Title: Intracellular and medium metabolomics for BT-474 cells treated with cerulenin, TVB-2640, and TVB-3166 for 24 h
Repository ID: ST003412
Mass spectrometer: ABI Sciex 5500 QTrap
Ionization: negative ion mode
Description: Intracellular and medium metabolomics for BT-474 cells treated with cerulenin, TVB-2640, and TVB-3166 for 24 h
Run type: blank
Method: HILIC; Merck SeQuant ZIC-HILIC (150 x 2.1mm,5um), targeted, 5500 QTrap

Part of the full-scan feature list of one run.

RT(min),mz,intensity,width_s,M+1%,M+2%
1.69,78.960,1.2e2,4,-,-
1.88,78.960,1.2e2,7,-,-
2.42,87.009,5.2e2,8,-,-
2.67,87.009,7.8e2,4,-,-
2.96,73.030,9.4e5,3,-,-
2.96,88.052,9.1e4,5,-,-
2.97,59.014,8.7e5,120,-,-
2.98,87.009,7.8e2,3,-,-
3.81,147.045,3.2e2,14,-,-
3.95,147.045,3.2e2,14,-,-
4.06,87.009,5.2e2,5,-,-
4.06,78.960,1.2e2,7,-,-
4.32,147.045,3.2e2,14,-,-
4.39,78.960,1.2e2,19,-,-
4.70,78.960,1.8e2,9,-,-
4.80,78.960,4.7e2,3,-,-
4.99,88.040,1.2e4,112,-,-
5.11,78.960,1.2e2,13,-,-
5.46,120.012,1.5e4,87,-,-
5.63,79.957,8.4e3,25,-,-
5.73,78.960,3.0e2,3,-,-
5.78,87.009,3.0e3,122,-,-
5.87,78.960,2.0e2,18,-,-
6.12,128.035,6.5e2,9,-,-
6.15,88.040,7.4e3,3,-,-
6.30,88.040,9.4e3,2,-,-
6.35,88.040,1.1e4,3,-,-
6.41,88.040,8.0e3,3,-,-
6.43,78.960,2.8e2,11,-,-
6.45,128.035,4.3e2,4,-,-
6.46,102.056,1.9e4,14,-,-
6.56,88.040,1.0e4,6,-,-
6.63,88.040,9.7e3,6,-,-
6.65,79.957,8.2e3,6,-,-
6.75,88.040,8.5e3,6,-,-
6.77,99.009,6.3e3,19,-,-
6.82,88.040,9.3e3,6,-,-
6.82,74.007,7.0e2,7,-,-
6.90,120.012,2.4e3,9,-,-
6.90,115.004,6.7e2,5,-,-
7.02,88.040,8.5e3,3,-,-
7.02,128.035,3.2e2,5,-,-
7.03,120.012,1.7e4,33,-,-
7.05,71.014,1.5e4,44,-,-
7.06,115.004,1.1e4,44,-,-
7.06,88.040,8.6e3,4,-,-
7.09,73.033,2.4e4,120,-,-
7.23,88.040,9.9e3,73,-,-
7.30,78.960,2.0e2,11,-,-
7.37,88.040,7.0e3,3,-,-
7.56,74.007,8.7e2,10,-,-
7.68,115.004,1.3e4,40,-,-
7.87,71.014,1.1e4,34,-,-
7.87,120.012,1.6e3,7,-,-
8.27,71.014,1.3e4,19,-,-
12.15,111.009,2.6e4,387,-,-
